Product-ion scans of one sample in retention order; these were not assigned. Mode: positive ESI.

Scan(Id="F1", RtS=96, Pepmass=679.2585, moz=[123.0425, 259.0952, 279.1365, 324.8562, 337.1069, 338.1099, 339.1125, 343.3402, 364.9662, 365.0866, 365.1357, 366.1384, 367.1430, 462.0536], rel_int=[4.1, 2.7, 3.4, 3.0, 51.4, 11.6, 3.1, 3.0, 3.0, 4.3, 100.0, 16.9, 4.7, 2.7])

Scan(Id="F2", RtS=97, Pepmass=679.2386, moz=[207.0635, 214.9998, 254.9811, 299.9687, 335.8039, 337.1047, 338.1077, 363.1609, 364.9894, 365.1358, 366.0358, 366.1403, 366.1861, 677.2767], rel_int=[2.3, 4.1, 3.0, 2.3, 2.5, 64.7, 12.5, 2.8, 2.5, 100.0, 4.5, 17.9, 5.4, 3.4])

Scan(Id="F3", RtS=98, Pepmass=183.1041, moz=[95.0888, 97.0647, 97.9693, 101.0591, 113.9642, 119.0906, 123.0790, 125.0614, 131.9767, 155.1018, 159.9693, 165.0932, 177.9816, 183.1019], rel_int=[14.9, 26.6, 17.9, 10.9, 16.9, 10.9, 12.2, 46.1, 18.6, 11.2, 40.2, 49.1, 11.4, 100.0])

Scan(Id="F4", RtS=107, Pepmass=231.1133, moz=[120.0862, 131.0836, 143.0724, 144.0777, 153.0920, 158.0984, 179.0033, 183.1001, 188.0712, 197.0146, 214.0857, 216.1161, 221.0845, 231.1102], rel_int=[15.2, 11.7, 28.7, 17.5, 12.1, 100.0, 20.2, 12.1, 16.6, 23.8, 57.9, 14.8, 15.7, 61.9])

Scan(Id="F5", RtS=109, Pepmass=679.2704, moz=[143.0731, 163.0794, 179.9026, 201.0965, 225.0427, 241.1447, 322.0587, 337.1071, 338.1089, 365.1367, 366.1396, 376.0693, 469.1754, 479.0127], rel_int=[6.6, 3.8, 3.1, 2.6, 2.9, 2.8, 2.5, 66.4, 9.6, 100.0, 29.8, 3.1, 2.7, 3.0])

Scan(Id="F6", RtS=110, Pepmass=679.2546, moz=[98.9499, 143.0700, 221.1049, 315.8135, 337.1051, 338.1091, 339.1082, 363.9566, 365.1375, 366.1373, 367.1588, 368.0854, 368.9457, 421.1035], rel_int=[5.2, 11.0, 3.9, 4.3, 59.4, 14.5, 4.7, 4.5, 100.0, 21.3, 8.9, 3.7, 3.9, 4.1])

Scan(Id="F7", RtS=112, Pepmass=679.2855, moz=[117.0894, 143.0706, 279.1447, 337.1044, 338.1098, 348.0696, 351.0173, 365.0468, 365.1367, 366.1344, 367.1442, 438.1133, 475.0200, 497.1450], rel_int=[3.3, 7.8, 7.3, 78.2, 10.9, 3.3, 3.3, 3.6, 100.0, 11.8, 7.7, 3.4, 3.9, 3.4])

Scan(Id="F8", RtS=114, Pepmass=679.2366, moz=[88.8954, 143.0723, 225.0932, 243.1294, 337.1071, 338.1064, 365.0902, 365.1335, 366.1385, 367.1418, 458.7214, 584.5732, 606.6215, 656.8321], rel_int=[4.2, 5.5, 3.6, 5.9, 100.0, 14.2, 4.0, 96.2, 30.0, 4.0, 4.0, 4.2, 4.5, 4.0])

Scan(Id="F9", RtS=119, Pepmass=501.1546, moz=[82.0662, 84.0512, 185.0843, 215.1450, 238.0353, 268.0316, 274.0978, 278.0802, 339.1177, 357.6900, 452.8529, 483.1461, 499.4903, 501.1614], rel_int=[8.0, 6.8, 7.5, 9.6, 6.8, 7.3, 10.4, 6.8, 7.8, 8.9, 6.8, 13.4, 7.1, 100.0])

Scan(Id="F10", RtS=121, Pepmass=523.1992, moz=[94.9999, 123.0476, 175.1616, 197.0054, 207.9930, 209.0807, 261.0697, 337.1048, 361.2644, 366.1398, 388.0352, 502.1895, 502.9740, 507.4942], rel_int=[6.3, 10.9, 6.5, 6.1, 7.2, 9.8, 9.4, 100.0, 8.1, 8.1, 6.5, 7.0, 6.5, 19.0])

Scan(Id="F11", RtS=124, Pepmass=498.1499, moz=[139.0383, 153.0550, 154.0633, 170.0589, 185.0797, 186.0841, 209.0830, 281.0988, 299.1126, 317.1227, 337.1052, 347.1349, 351.0972, 498.1524], rel_int=[11.3, 23.8, 15.0, 10.7, 100.0, 16.5, 17.1, 10.7, 8.6, 18.8, 8.8, 8.8, 8.9, 77.0])

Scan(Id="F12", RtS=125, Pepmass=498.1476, moz=[154.0620, 185.0447, 185.0826, 185.9959, 186.0861, 197.0809, 209.0795, 227.0909, 251.1161, 263.0956, 282.1068, 337.0994, 368.1354, 498.1525], rel_int=[16.3, 16.3, 100.0, 16.3, 17.8, 20.2, 37.5, 22.1, 30.8, 22.1, 24.0, 28.4, 18.8, 80.3])

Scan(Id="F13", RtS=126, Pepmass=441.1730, moz=[175.1888, 183.1596, 191.0440, 233.0792, 251.1270, 260.0295, 317.0559, 323.0600, 337.0999, 340.0893, 401.1101, 418.8204, 421.1802, 441.1747], rel_int=[8.9, 9.8, 8.9, 16.3, 8.9, 8.9, 9.2, 8.9, 10.7, 9.2, 9.5, 8.6, 8.6, 100.0])

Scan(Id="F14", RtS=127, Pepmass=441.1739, moz=[119.0721, 149.0587, 160.9959, 180.9886, 201.0016, 213.0619, 233.0804, 239.0595, 240.0683, 251.0492, 315.1307, 360.8875, 379.1680, 441.1762], rel_int=[12.1, 9.1, 12.1, 9.8, 12.4, 11.4, 23.5, 10.1, 10.5, 10.5, 18.6, 9.1, 11.4, 100.0])

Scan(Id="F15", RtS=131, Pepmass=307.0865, moz=[92.0523, 98.0999, 124.0881, 125.0694, 147.0623, 177.0080, 177.0902, 186.0390, 204.0468, 243.0587, 283.0439, 286.0705, 288.1938, 307.0835], rel_int=[9.4, 8.3, 14.7, 8.8, 9.4, 9.1, 9.1, 8.3, 17.1, 8.8, 9.9, 8.0, 9.1, 100.0])

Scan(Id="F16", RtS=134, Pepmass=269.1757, moz=[111.0814, 116.9925, 154.9331, 163.1447, 187.1490, 189.1367, 209.0819, 215.1425, 224.1741, 248.0846, 251.1297, 251.1615, 252.1723, 269.1776], rel_int=[15.3, 9.7, 11.5, 14.2, 15.6, 10.4, 13.5, 10.8, 12.8, 10.1, 12.2, 19.8, 10.1, 100.0])

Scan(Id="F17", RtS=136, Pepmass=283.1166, moz=[105.0341, 107.0357, 108.0786, 120.0806, 126.0472, 152.0603, 161.1005, 192.0730, 207.1073, 231.1420, 232.1068, 265.1392, 266.1472, 273.0719], rel_int=[21.4, 18.2, 16.2, 22.1, 16.9, 20.8, 16.9, 17.5, 16.9, 16.9, 18.8, 100.0, 16.9, 22.7])

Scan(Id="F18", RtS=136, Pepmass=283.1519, moz=[99.0457, 121.1050, 141.0669, 170.0274, 176.0912, 219.1359, 224.1602, 242.0137, 254.1049, 265.1339, 269.0739, 270.1138, 281.1389, 283.1516], rel_int=[8.2, 7.5, 5.7, 6.2, 6.9, 6.9, 5.8, 5.8, 5.8, 10.9, 6.0, 9.5, 9.7, 100.0])

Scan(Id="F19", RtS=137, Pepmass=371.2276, moz=[89.0580, 133.0638, 133.0851, 177.1067, 179.1091, 185.0980, 271.1537, 279.1393, 283.1722, 314.1100, 331.1761, 369.1228, 369.2343, 371.2226], rel_int=[58.8, 9.4, 100.0, 28.4, 9.9, 10.8, 11.4, 9.4, 18.8, 12.2, 9.7, 9.9, 9.7, 62.5])

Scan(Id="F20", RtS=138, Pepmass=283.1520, moz=[119.0850, 121.0110, 123.1183, 138.1120, 174.0120, 215.0222, 221.1113, 238.9312, 247.1367, 265.1069, 265.1398, 266.1153, 281.1412, 283.1517], rel_int=[6.1, 3.8, 5.5, 4.0, 4.0, 7.0, 4.9, 4.2, 4.4, 4.0, 16.6, 4.4, 4.9, 100.0])

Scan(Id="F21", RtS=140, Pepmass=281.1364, moz=[124.0887, 125.0927, 149.0585, 213.0641, 215.0235, 223.0938, 225.8908, 226.1229, 247.1314, 247.1957, 265.1389, 265.1621, 279.0880, 281.1345], rel_int=[8.9, 6.4, 5.3, 5.3, 10.4, 5.3, 5.6, 5.6, 7.7, 6.9, 11.2, 8.9, 8.9, 100.0])

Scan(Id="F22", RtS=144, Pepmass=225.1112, moz=[83.0488, 95.0880, 105.0347, 117.0667, 136.0501, 147.1134, 149.0968, 159.0678, 165.0901, 167.0760, 178.0338, 202.0624, 207.1429, 225.1098], rel_int=[14.2, 6.3, 9.5, 7.8, 7.4, 8.2, 9.3, 6.3, 13.3, 8.7, 7.0, 6.8, 8.9, 100.0])

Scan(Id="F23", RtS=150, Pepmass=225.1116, moz=[81.0388, 83.0567, 99.0436, 105.0357, 111.0798, 117.0559, 121.0674, 123.0802, 127.0779, 205.0352, 207.0070, 207.1387, 209.1543, 225.1089], rel_int=[8.2, 6.3, 22.9, 12.5, 6.3, 6.8, 5.9, 9.0, 10.0, 6.3, 6.1, 21.3, 6.3, 100.0])

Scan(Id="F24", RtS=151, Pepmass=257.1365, moz=[101.0623, 105.0332, 117.0544, 139.0757, 142.0486, 177.0712, 180.1028, 201.1261, 239.1194, 239.1526, 247.1169, 249.0831, 251.0640, 257.1352], rel_int=[7.4, 12.3, 11.8, 7.2, 6.3, 7.2, 7.7, 8.1, 10.9, 10.7, 7.9, 7.2, 7.4, 100.0])

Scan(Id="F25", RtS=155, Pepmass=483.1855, moz=[113.0592, 205.0858, 213.0258, 225.0931, 235.0860, 261.1235, 262.1232, 281.1340, 303.1266, 319.1134, 360.6877, 390.1510, 444.2072, 481.2583], rel_int=[18.3, 30.7, 9.2, 10.0, 10.2, 9.4, 14.6, 11.6, 14.6, 11.3, 12.9, 10.2, 9.2, 100.0])

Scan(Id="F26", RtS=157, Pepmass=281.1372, moz=[109.0248, 147.0220, 165.1316, 167.0705, 191.0406, 191.9606, 202.1146, 221.0069, 238.9679, 252.1286, 261.1027, 264.1188, 264.1611, 281.1364], rel_int=[4.1, 4.4, 5.8, 4.7, 5.0, 5.1, 4.8, 4.4, 4.4, 5.4, 4.5, 4.2, 5.1, 100.0])

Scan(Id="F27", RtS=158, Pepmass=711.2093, moz=[185.0809, 299.0847, 337.1032, 365.1397, 366.1361, 368.0015, 459.1646, 549.1572, 550.1586, 553.1516, 633.2067, 652.1854, 709.2018, 711.2048], rel_int=[11.1, 8.0, 11.1, 18.3, 10.7, 9.0, 8.6, 40.6, 7.8, 9.7, 8.6, 8.0, 8.4, 100.0])

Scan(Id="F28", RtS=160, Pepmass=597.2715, moz=[147.0638, 193.1206, 211.1352, 217.1230, 235.1357, 253.1432, 254.1506, 271.1576, 281.1394, 283.1536, 289.1646, 290.1786, 337.1052, 353.1900], rel_int=[13.9, 13.6, 12.9, 28.5, 43.4, 84.6, 10.9, 24.6, 11.6, 28.8, 100.0, 11.9, 31.9, 11.1])

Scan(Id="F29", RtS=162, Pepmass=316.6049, moz=[105.0338, 106.0398, 123.0445, 136.0483, 149.0597, 150.0630, 154.0533, 174.0641, 181.0489, 197.0954, 257.0838, 269.0903, 305.0991, 314.1037], rel_int=[10.7, 1.4, 2.2, 1.3, 100.0, 11.0, 1.6, 1.3, 2.6, 1.4, 1.6, 2.1, 2.8, 2.9])

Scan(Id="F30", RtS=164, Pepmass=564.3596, moz=[89.0608, 133.0842, 154.8436, 177.1158, 181.0475, 249.1150, 253.1530, 337.1068, 338.1074, 369.1286, 481.6723, 547.3356, 548.3363, 564.3660], rel_int=[46.6, 42.0, 15.5, 31.4, 27.3, 27.7, 20.1, 100.0, 28.4, 19.7, 16.3, 87.1, 39.8, 98.9])

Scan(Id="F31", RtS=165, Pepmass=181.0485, moz=[91.0552, 93.0594, 99.0401, 123.0062, 125.0546, 129.0215, 135.0669, 148.1125, 155.0056, 157.0562, 158.0617, 163.0622, 171.0673, 181.0482], rel_int=[11.6, 6.7, 7.7, 7.2, 7.7, 8.2, 6.4, 6.2, 6.7, 6.4, 8.7, 5.2, 11.9, 100.0])

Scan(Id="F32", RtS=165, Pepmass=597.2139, moz=[167.0669, 173.0574, 181.0510, 233.0791, 249.1150, 251.0950, 281.1041, 283.1537, 297.1615, 337.1031, 338.1140, 417.1596, 435.1667, 547.1913], rel_int=[52.9, 15.9, 47.9, 23.8, 36.8, 14.6, 16.1, 29.9, 15.3, 100.0, 24.6, 38.9, 33.9, 15.1])

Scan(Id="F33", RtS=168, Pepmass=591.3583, moz=[87.0456, 89.0588, 117.0911, 133.0858, 177.1095, 267.1576, 275.1267, 337.1042, 351.1808, 358.2143, 365.1357, 533.1998, 562.5107, 591.3532], rel_int=[16.6, 54.0, 12.0, 55.4, 58.0, 16.3, 13.7, 20.6, 13.1, 10.3, 17.1, 13.7, 10.3, 100.0])

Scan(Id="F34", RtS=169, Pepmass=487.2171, moz=[111.0390, 160.9896, 215.1394, 267.1556, 307.1662, 330.1905, 334.1088, 347.2461, 365.1540, 430.1575, 433.2268, 441.1309, 470.8350, 487.2147], rel_int=[7.4, 8.9, 11.3, 9.1, 8.7, 8.7, 7.8, 7.0, 7.8, 7.2, 7.2, 7.4, 8.7, 100.0])

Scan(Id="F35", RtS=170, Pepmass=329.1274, moz=[105.0335, 149.0403, 149.0611, 185.0427, 203.0609, 211.0647, 229.0731, 243.0949, 247.0849, 248.0892, 283.1228, 301.1346, 302.1354, 303.1353], rel_int=[17.4, 9.1, 33.9, 9.3, 23.8, 8.7, 21.5, 13.6, 47.3, 11.8, 28.9, 100.0, 24.6, 9.1])

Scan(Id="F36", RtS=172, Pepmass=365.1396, moz=[121.0651, 149.0597, 176.0261, 185.0523, 235.1422, 239.1076, 282.0871, 300.2103, 303.1503, 328.2448, 337.0763, 339.1487, 363.1630, 365.1374], rel_int=[2.0, 2.1, 1.8, 1.9, 2.2, 1.8, 1.9, 1.8, 1.8, 2.1, 1.8, 1.9, 6.0, 100.0])

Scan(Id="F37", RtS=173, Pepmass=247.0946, moz=[84.0575, 110.0616, 117.0078, 125.0847, 138.0923, 175.0237, 191.0252, 191.1417, 208.0719, 219.0172, 231.1411, 233.8962, 235.0017, 247.0921], rel_int=[5.8, 6.0, 6.4, 4.9, 4.4, 7.7, 4.9, 5.1, 5.8, 4.6, 4.9, 4.2, 7.5, 100.0])

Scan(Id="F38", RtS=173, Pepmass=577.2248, moz=[189.0467, 209.1179, 233.0808, 261.1105, 265.0899, 265.1390, 267.1579, 307.1523, 321.1227, 337.1046, 353.1862, 365.1353, 366.1342, 577.2212], rel_int=[12.7, 18.7, 15.2, 11.7, 16.2, 28.6, 84.8, 18.7, 16.8, 100.0, 14.6, 53.7, 21.9, 89.8])

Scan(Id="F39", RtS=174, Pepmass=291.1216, moz=[96.0433, 166.1498, 172.0939, 184.0755, 218.1462, 229.0882, 229.1171, 260.1375, 268.9911, 269.0240, 274.3376, 275.1821, 284.9324, 291.1220], rel_int=[6.6, 8.8, 7.5, 7.3, 6.4, 7.1, 7.5, 15.5, 7.3, 6.4, 7.1, 8.4, 7.1, 100.0])

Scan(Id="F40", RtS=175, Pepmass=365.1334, moz=[148.0507, 192.0481, 203.0666, 218.1290, 221.0812, 236.1428, 252.0721, 261.0898, 265.1575, 275.0837, 303.1680, 363.1284, 363.1859, 365.1362], rel_int=[2.0, 2.0, 3.0, 6.5, 2.4, 3.1, 1.8, 2.5, 2.6, 2.0, 2.3, 2.1, 2.0, 100.0])

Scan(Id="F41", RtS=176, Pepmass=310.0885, moz=[167.0707, 169.0493, 170.0568, 181.0499, 209.0184, 230.2547, 238.0726, 238.2432, 247.0843, 260.0212, 277.0714, 291.1509, 304.2635, 310.0905], rel_int=[29.3, 28.2, 21.8, 17.6, 19.2, 18.6, 20.7, 17.6, 33.0, 20.2, 28.2, 17.6, 26.1, 100.0])

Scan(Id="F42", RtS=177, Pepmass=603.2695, moz=[181.0483, 209.0469, 227.0601, 245.0694, 263.0807, 264.0828, 265.0847, 281.0876, 365.1313, 415.1642, 416.1676, 417.1653, 433.1741, 433.2268], rel_int=[1.2, 3.1, 18.5, 34.9, 45.5, 4.4, 1.7, 1.3, 1.8, 100.0, 17.4, 3.6, 6.4, 1.2])

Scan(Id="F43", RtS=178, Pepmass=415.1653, moz=[99.0833, 149.0607, 159.0843, 171.0319, 189.0449, 209.0518, 227.0596, 245.0709, 246.0735, 263.0809, 264.0848, 413.1231, 413.1653, 415.1637], rel_int=[5.1, 12.5, 5.1, 9.1, 5.1, 22.3, 29.2, 100.0, 6.4, 87.6, 7.1, 9.1, 9.0, 88.1])

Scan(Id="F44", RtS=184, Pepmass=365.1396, moz=[105.0327, 145.0517, 151.0404, 159.0867, 168.9785, 264.1117, 267.1412, 293.1790, 309.1624, 318.1612, 335.0103, 363.0879, 363.1270, 365.1364], rel_int=[2.2, 2.1, 1.9, 2.0, 2.3, 1.8, 2.0, 2.3, 2.4, 2.0, 1.8, 3.2, 1.8, 100.0])

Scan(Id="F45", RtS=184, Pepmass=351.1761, moz=[93.0686, 135.0947, 181.0625, 235.0558, 265.0748, 267.0849, 276.1171, 280.1316, 293.1420, 305.1081, 333.1697, 349.1661, 349.2026, 349.2460], rel_int=[42.5, 43.8, 42.5, 42.5, 87.6, 100.0, 45.0, 51.3, 52.5, 42.5, 50.0, 82.5, 57.5, 42.5])

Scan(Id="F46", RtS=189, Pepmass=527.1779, moz=[125.0589, 153.0529, 181.0492, 182.0534, 185.0807, 186.0826, 199.0589, 247.0838, 294.0778, 325.0962, 326.0987, 343.1035, 344.1081, 525.1876], rel_int=[5.0, 3.9, 100.0, 11.4, 33.3, 4.4, 6.0, 5.3, 3.4, 7.2, 3.1, 22.8, 3.1, 6.1])

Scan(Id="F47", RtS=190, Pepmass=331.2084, moz=[105.0436, 149.0596, 150.0646, 162.0621, 163.1176, 167.0708, 181.0527, 194.0681, 196.1053, 198.0777, 274.0835, 313.1253, 329.1942, 331.2097], rel_int=[3.6, 100.0, 4.4, 3.1, 2.4, 3.8, 4.4, 2.8, 2.7, 3.0, 2.4, 2.5, 11.7, 84.4])

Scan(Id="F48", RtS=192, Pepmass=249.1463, moz=[131.0851, 136.9199, 181.9867, 192.1092, 195.0264, 201.0055, 209.0527, 214.9896, 216.0297, 218.1544, 227.9368, 237.0389, 247.0960, 249.1474], rel_int=[7.8, 9.6, 6.9, 8.1, 12.5, 6.0, 7.5, 9.9, 8.1, 8.1, 8.4, 6.9, 7.8, 100.0])

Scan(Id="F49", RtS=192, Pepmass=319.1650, moz=[125.0951, 134.0603, 148.0773, 150.0665, 166.0863, 167.0874, 176.0712, 194.0821, 234.1294, 273.1666, 291.1729, 301.1553, 302.1606, 319.1635], rel_int=[9.4, 12.6, 71.1, 11.2, 100.0, 19.7, 12.4, 66.1, 8.4, 17.0, 31.4, 54.7, 15.8, 53.5])

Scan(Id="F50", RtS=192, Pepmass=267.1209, moz=[85.1047, 119.0842, 120.0823, 125.0938, 144.0753, 189.1282, 190.1019, 195.0948, 200.0957, 215.0216, 229.0701, 249.1179, 265.1131, 265.1432], rel_int=[50.5, 28.7, 27.7, 30.7, 36.7, 45.6, 31.7, 39.6, 35.7, 40.6, 51.5, 35.7, 29.7, 100.0])

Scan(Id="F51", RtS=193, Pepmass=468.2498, moz=[166.0918, 211.1228, 212.1327, 247.0960, 269.1308, 283.1418, 285.1596, 343.1628, 344.1748, 345.1831, 465.2726, 466.2396, 466.2874, 468.2502], rel_int=[14.0, 14.7, 14.2, 15.1, 24.7, 16.4, 32.0, 29.8, 98.9, 35.0, 10.9, 19.9, 12.5, 100.0])

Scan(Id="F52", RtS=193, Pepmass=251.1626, moz=[95.0499, 99.0432, 105.0374, 107.0865, 115.0751, 135.1247, 157.0054, 163.0738, 175.1145, 180.0758, 194.0901, 197.0610, 247.0873, 251.1616], rel_int=[2.6, 1.5, 1.7, 1.7, 1.6, 2.4, 1.8, 2.3, 1.6, 1.4, 1.4, 1.4, 2.2, 100.0])

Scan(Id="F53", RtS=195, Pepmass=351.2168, moz=[85.1015, 122.0759, 123.0392, 149.0609, 235.0954, 253.1362, 318.1938, 319.1320, 333.1964, 338.7520, 349.1653, 349.1969, 349.2309, 351.2143], rel_int=[9.0, 7.5, 10.0, 9.8, 35.4, 7.1, 9.6, 9.4, 11.6, 10.0, 18.9, 17.1, 7.5, 100.0])

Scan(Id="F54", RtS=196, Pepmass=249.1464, moz=[111.0830, 130.0584, 163.0768, 190.1160, 191.1085, 193.1164, 196.1017, 207.0892, 209.0670, 225.1732, 227.0869, 227.9529, 234.2687, 249.1458], rel_int=[3.2, 2.8, 2.7, 2.9, 3.1, 2.6, 2.8, 2.8, 2.7, 2.8, 2.7, 2.7, 3.4, 100.0])

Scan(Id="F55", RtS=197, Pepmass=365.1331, moz=[121.0640, 203.0760, 215.0242, 236.0386, 251.1246, 267.1601, 309.1639, 310.0389, 318.1284, 321.1342, 345.1849, 349.2021, 363.1782, 365.1370], rel_int=[2.1, 2.0, 1.9, 2.3, 3.5, 1.7, 1.7, 1.7, 1.7, 2.1, 1.7, 1.8, 3.4, 100.0])

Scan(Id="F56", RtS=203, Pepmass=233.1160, moz=[106.0332, 109.0258, 137.0385, 149.0960, 151.0774, 152.0299, 175.0086, 205.0310, 206.1090, 211.0618, 215.0262, 215.1410, 225.0406, 229.0287], rel_int=[51.1, 44.4, 100.0, 48.9, 44.4, 93.3, 46.7, 51.1, 51.1, 57.8, 80.0, 75.5, 55.5, 71.1])

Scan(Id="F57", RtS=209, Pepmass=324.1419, moz=[99.0461, 113.0611, 124.0734, 125.0830, 126.0950, 127.0744, 153.0923, 191.1070, 249.1413, 254.0482, 280.2397, 306.2052, 307.1446, 309.1766], rel_int=[80.6, 100.0, 59.7, 92.5, 52.2, 41.8, 43.3, 76.1, 44.8, 52.2, 43.3, 43.3, 56.7, 47.8])

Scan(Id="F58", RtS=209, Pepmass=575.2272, moz=[107.0487, 167.0721, 233.0599, 261.0942, 337.1017, 364.1665, 365.1377, 366.1406, 373.1899, 391.9818, 395.1647, 471.1345, 572.3585, 575.2303], rel_int=[5.0, 6.7, 3.5, 4.6, 24.5, 5.9, 21.9, 3.8, 8.4, 5.3, 11.6, 3.8, 3.8, 100.0])

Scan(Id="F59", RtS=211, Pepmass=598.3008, moz=[86.0961, 184.0729, 185.0783, 285.1567, 337.1042, 344.1680, 345.1748, 346.1805, 469.2488, 470.2684, 594.3358, 595.3391, 596.3499, 598.2927], rel_int=[15.5, 100.0, 10.9, 12.2, 10.5, 45.9, 68.5, 22.0, 12.2, 11.1, 11.8, 98.5, 39.5, 61.2])

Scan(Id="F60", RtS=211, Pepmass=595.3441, moz=[164.0710, 184.0738, 211.1238, 285.1639, 343.1662, 344.1700, 345.1741, 467.2350, 468.2485, 469.2532, 591.3164, 592.3215, 593.3309, 595.3467], rel_int=[4.2, 2.4, 4.4, 4.0, 76.5, 100.0, 16.2, 4.4, 8.0, 3.5, 2.4, 72.5, 42.4, 5.2])

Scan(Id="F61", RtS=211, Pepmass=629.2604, moz=[107.0490, 151.0385, 169.0470, 181.0487, 207.0733, 255.2145, 281.0834, 281.1676, 295.0806, 313.0944, 335.1165, 337.1110, 626.3886, 627.2388], rel_int=[26.0, 100.0, 12.0, 11.7, 11.4, 12.6, 10.9, 12.3, 11.7, 36.3, 19.7, 12.0, 12.9, 14.0])

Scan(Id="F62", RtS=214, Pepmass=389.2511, moz=[123.0418, 165.1328, 186.1237, 206.1728, 227.1332, 255.1574, 269.2247, 279.1126, 325.1009, 337.0912, 357.1367, 369.1249, 373.1976, 389.2522], rel_int=[3.0, 3.3, 4.0, 2.9, 3.0, 3.7, 3.0, 2.9, 3.0, 3.1, 4.3, 3.8, 3.4, 100.0])

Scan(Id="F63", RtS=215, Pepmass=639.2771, moz=[149.0604, 229.1360, 297.1699, 312.3127, 337.1092, 448.2794, 465.1805, 484.7229, 539.2035, 579.2285, 591.1851, 636.2468, 636.2788, 639.2743], rel_int=[10.3, 6.7, 7.5, 8.9, 18.9, 5.8, 7.9, 6.0, 7.5, 6.0, 7.5, 6.8, 14.9, 100.0])

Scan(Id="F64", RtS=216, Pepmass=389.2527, moz=[155.1091, 156.1118, 184.0691, 194.0998, 217.0698, 333.1601, 352.2484, 353.2491, 370.3775, 371.2575, 379.1099, 387.1751, 387.2349, 389.2508], rel_int=[8.1, 7.6, 9.3, 7.2, 10.9, 9.5, 6.2, 7.4, 6.2, 11.1, 8.1, 9.1, 16.3, 100.0])

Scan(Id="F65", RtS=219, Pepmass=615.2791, moz=[121.0650, 136.9352, 139.0752, 149.0607, 151.1342, 157.0842, 171.0758, 181.0493, 283.0491, 301.1293, 307.1611, 321.1442, 422.8431, 613.3727], rel_int=[35.5, 10.3, 100.0, 6.9, 8.1, 7.6, 7.7, 7.2, 7.1, 47.6, 6.7, 7.4, 6.2, 8.6])

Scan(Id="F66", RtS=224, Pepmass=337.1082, moz=[105.0722, 124.0816, 141.0775, 144.0564, 151.0759, 161.0276, 167.0728, 191.0749, 317.1428, 317.1843, 319.0838, 335.1434, 335.1832, 337.1041], rel_int=[0.7, 0.7, 0.6, 0.6, 0.6, 0.6, 1.2, 0.8, 0.8, 0.6, 0.7, 0.9, 10.7, 100.0])

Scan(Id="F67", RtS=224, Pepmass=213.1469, moz=[96.0914, 105.0332, 115.0718, 135.1198, 136.1182, 150.0618, 153.0902, 166.0956, 174.0704, 185.0576, 193.1556, 194.1614, 201.0601, 213.1452], rel_int=[11.2, 13.7, 10.3, 10.9, 27.2, 16.2, 17.5, 15.0, 11.2, 14.4, 13.7, 9.7, 11.2, 100.0])

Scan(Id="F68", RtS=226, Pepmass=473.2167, moz=[135.0804, 185.0996, 199.1130, 209.1067, 227.1077, 229.1217, 245.1232, 247.1116, 307.1322, 395.1911, 411.2198, 413.1871, 457.1929, 473.2207], rel_int=[11.9, 22.1, 17.8, 11.9, 12.8, 17.1, 17.6, 11.9, 11.4, 12.8, 12.8, 23.3, 11.6, 100.0])

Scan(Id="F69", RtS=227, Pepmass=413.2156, moz=[93.0711, 149.0575, 165.0900, 169.0955, 173.1342, 202.0489, 255.1386, 277.0963, 284.1376, 351.2204, 379.2559, 393.2769, 411.2111, 413.2116], rel_int=[9.6, 6.4, 10.9, 9.2, 6.6, 7.9, 8.3, 8.4, 6.9, 8.4, 7.5, 6.4, 9.8, 100.0])

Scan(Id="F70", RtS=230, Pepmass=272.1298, moz=[109.1034, 135.1141, 149.0639, 177.9274, 194.0934, 208.0466, 212.1174, 223.0457, 226.1184, 228.9774, 243.0949, 262.8093, 263.1188, 272.1283], rel_int=[21.1, 7.7, 17.2, 8.9, 8.6, 8.0, 9.6, 9.6, 13.1, 8.3, 10.5, 11.2, 9.9, 100.0])

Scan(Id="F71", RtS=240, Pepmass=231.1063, moz=[79.0570, 104.9871, 105.0337, 130.9655, 142.9984, 144.9841, 156.0583, 176.0952, 177.0633, 180.0961, 184.9143, 195.1384, 207.9522, 208.0939], rel_int=[25.9, 22.3, 100.0, 27.7, 19.6, 21.4, 28.6, 24.1, 31.2, 19.6, 21.4, 46.4, 25.0, 23.2])

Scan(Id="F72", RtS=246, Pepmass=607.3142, moz=[148.0748, 166.0867, 167.0912, 180.1005, 267.1676, 273.1281, 273.1593, 287.1392, 291.1704, 301.1533, 303.1642, 305.1501, 605.2866, 607.3188], rel_int=[23.3, 100.0, 27.0, 94.4, 16.3, 18.4, 16.6, 34.0, 54.5, 26.5, 19.8, 40.6, 15.8, 80.2])

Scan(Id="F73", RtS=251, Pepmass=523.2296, moz=[121.0693, 149.0636, 183.1385, 213.1336, 245.0681, 261.0429, 325.0524, 337.1095, 416.6893, 463.2198, 498.4949, 507.4943, 521.3055, 523.2323], rel_int=[8.1, 7.7, 11.3, 7.7, 7.7, 8.9, 8.9, 12.1, 7.7, 10.4, 21.5, 17.0, 27.4, 100.0])

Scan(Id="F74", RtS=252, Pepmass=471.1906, moz=[181.1143, 227.0618, 233.0881, 245.0692, 249.0705, 263.0788, 283.0882, 301.0957, 303.1718, 319.1007, 345.1820, 429.2703, 430.2609, 471.1912], rel_int=[10.7, 12.3, 11.4, 46.9, 10.2, 58.9, 13.7, 31.8, 14.6, 10.2, 30.2, 18.6, 11.4, 100.0])

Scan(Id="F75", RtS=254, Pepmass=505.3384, moz=[151.0997, 179.0238, 238.9994, 310.0569, 313.1526, 355.1949, 409.2667, 467.2671, 472.2791, 484.3581, 503.2263, 503.2649, 503.2927, 505.3344], rel_int=[6.7, 8.0, 7.4, 7.0, 6.9, 9.1, 6.9, 7.0, 7.4, 6.9, 6.9, 7.2, 7.6, 100.0])

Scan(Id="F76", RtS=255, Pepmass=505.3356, moz=[166.0837, 202.1135, 211.0484, 226.1774, 273.1778, 341.1569, 379.1927, 387.1040, 471.2504, 485.0500, 502.2443, 503.2672, 503.2973, 505.3308], rel_int=[4.3, 3.4, 3.8, 3.9, 3.5, 3.8, 5.1, 3.5, 3.5, 4.0, 5.6, 8.0, 8.9, 100.0])

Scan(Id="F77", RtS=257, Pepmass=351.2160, moz=[123.1183, 138.0618, 146.0565, 149.0604, 163.1133, 168.0759, 196.0097, 215.0181, 227.1703, 251.0694, 271.1659, 334.1870, 349.2203, 351.2136], rel_int=[5.7, 4.9, 5.7, 8.4, 8.1, 4.7, 6.5, 5.7, 5.9, 5.2, 5.4, 7.0, 7.7, 100.0])

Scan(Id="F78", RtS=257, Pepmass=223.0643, moz=[105.0330, 107.9097, 131.0577, 135.0798, 145.1062, 147.1155, 165.0992, 172.9538, 202.0876, 205.0866, 207.0363, 208.0101, 209.0094, 223.0634], rel_int=[18.9, 10.4, 10.7, 7.8, 14.8, 9.6, 9.3, 8.1, 13.3, 14.1, 17.8, 7.4, 31.5, 100.0])

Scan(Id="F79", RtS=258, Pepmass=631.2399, moz=[134.1065, 199.0044, 199.0791, 227.0873, 228.0883, 231.1323, 238.1282, 337.1048, 345.1431, 346.1521, 351.2355, 629.2834, 629.3562, 631.2370], rel_int=[10.4, 11.6, 11.9, 10.7, 18.8, 10.4, 11.3, 26.9, 100.0, 25.4, 12.8, 12.8, 11.6, 13.7])

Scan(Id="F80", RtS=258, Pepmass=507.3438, moz=[121.0695, 133.0572, 136.1247, 177.0584, 197.9880, 235.0578, 285.1003, 339.2896, 385.1902, 425.7731, 430.1479, 471.3279, 505.2181, 505.3342], rel_int=[9.4, 8.3, 8.5, 13.8, 7.7, 7.9, 9.4, 9.6, 8.5, 10.3, 7.2, 17.3, 9.0, 100.0])

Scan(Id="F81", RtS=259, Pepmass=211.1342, moz=[81.0333, 96.0540, 102.9692, 105.0338, 111.0439, 111.0804, 125.0450, 135.1175, 149.0594, 168.9211, 175.1166, 193.1215, 194.1257, 211.1319], rel_int=[7.8, 5.9, 8.9, 35.6, 12.4, 12.1, 6.2, 8.6, 100.0, 7.0, 5.9, 21.6, 14.6, 48.0])

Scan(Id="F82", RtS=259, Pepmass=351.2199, moz=[107.0509, 121.1023, 125.1003, 147.0488, 151.0230, 151.1123, 151.9510, 154.0498, 166.0884, 228.9317, 265.9909, 274.9874, 343.1263, 349.2025], rel_int=[48.1, 94.2, 61.5, 61.5, 46.2, 59.6, 51.9, 48.1, 51.9, 65.4, 67.3, 63.5, 51.9, 100.0])

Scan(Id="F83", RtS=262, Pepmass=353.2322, moz=[125.0129, 180.1651, 189.1113, 193.1228, 209.1169, 221.1998, 235.1446, 237.0745, 253.0907, 254.0087, 293.1708, 351.1510, 351.2148, 353.2313], rel_int=[7.3, 8.3, 9.0, 7.8, 7.5, 8.3, 7.0, 7.0, 7.3, 7.0, 7.8, 7.0, 100.0, 58.7])

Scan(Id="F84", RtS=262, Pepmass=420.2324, moz=[130.0688, 166.0875, 236.1256, 243.1946, 275.1310, 280.1200, 291.1768, 295.0838, 295.1424, 296.1501, 297.1655, 303.1677, 333.0088, 417.3597], rel_int=[19.3, 31.4, 12.3, 8.1, 9.0, 15.8, 22.4, 8.8, 100.0, 23.3, 7.5, 12.3, 7.9, 7.7])

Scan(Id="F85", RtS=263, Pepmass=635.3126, moz=[144.9545, 234.7456, 263.1644, 287.1451, 293.1636, 337.0946, 338.1086, 345.1475, 346.1496, 365.1378, 365.3601, 366.1379, 633.0240, 635.3160], rel_int=[9.9, 10.8, 10.5, 10.5, 11.1, 9.9, 12.2, 100.0, 11.1, 44.6, 14.6, 12.5, 10.2, 19.2])

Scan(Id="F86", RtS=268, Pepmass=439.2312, moz=[97.0646, 119.0850, 145.1026, 154.0996, 155.1120, 177.1252, 197.1878, 267.1231, 369.1464, 381.1969, 416.1649, 436.2875, 437.2454, 439.2269], rel_int=[8.9, 14.7, 10.4, 16.0, 16.0, 10.4, 9.4, 10.9, 8.9, 9.6, 9.1, 16.2, 12.4, 100.0])

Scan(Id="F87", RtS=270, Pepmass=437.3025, moz=[79.0592, 125.0622, 204.1746, 205.1807, 221.2030, 258.1850, 267.2090, 276.1947, 339.2372, 374.2690, 419.2966, 435.2711, 435.3342, 437.3004], rel_int=[9.6, 8.6, 29.2, 12.1, 10.7, 9.9, 32.7, 16.0, 14.0, 10.1, 13.8, 66.7, 10.3, 100.0])

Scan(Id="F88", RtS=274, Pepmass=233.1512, moz=[111.1147, 148.0810, 154.0743, 189.1313, 192.1103, 193.9061, 209.0649, 211.0616, 215.0203, 219.0183, 219.1089, 231.0499, 231.0919, 233.1518], rel_int=[12.6, 12.6, 16.7, 13.6, 12.6, 19.4, 15.7, 18.8, 30.4, 13.6, 18.3, 16.7, 16.7, 100.0])

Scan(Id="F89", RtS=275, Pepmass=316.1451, moz=[105.0351, 124.0797, 149.0596, 150.0639, 180.1000, 181.1038, 189.1114, 196.0712, 204.0319, 222.0421, 240.0528, 279.1971, 303.1704, 304.1790], rel_int=[9.9, 4.8, 100.0, 16.9, 20.7, 5.0, 2.3, 2.2, 4.2, 5.1, 2.4, 5.9, 9.7, 2.4])

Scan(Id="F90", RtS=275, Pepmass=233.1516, moz=[105.0318, 106.0375, 159.1238, 197.0098, 209.0659, 215.0201, 218.0725, 222.0298, 233.1520], rel_int=[9.1, 8.3, 4.7, 14.4, 8.3, 6.1, 7.8, 7.8, 100.0])

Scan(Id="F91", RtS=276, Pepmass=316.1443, moz=[105.0338, 106.0361, 120.0823, 149.0602, 150.0635, 180.1041, 196.0578, 210.0741, 214.0673, 222.0440, 240.0542, 279.2010, 303.1680, 304.1660], rel_int=[13.2, 1.3, 2.3, 100.0, 9.7, 13.3, 2.2, 1.6, 1.9, 3.3, 2.6, 1.6, 4.7, 2.1])

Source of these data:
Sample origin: Homo sapiens
Mass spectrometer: maXis
Preparation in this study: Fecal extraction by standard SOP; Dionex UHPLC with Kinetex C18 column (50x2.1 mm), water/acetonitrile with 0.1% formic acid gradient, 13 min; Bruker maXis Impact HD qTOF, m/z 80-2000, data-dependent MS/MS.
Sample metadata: material: feces
Title: Danone fermentation study
Repository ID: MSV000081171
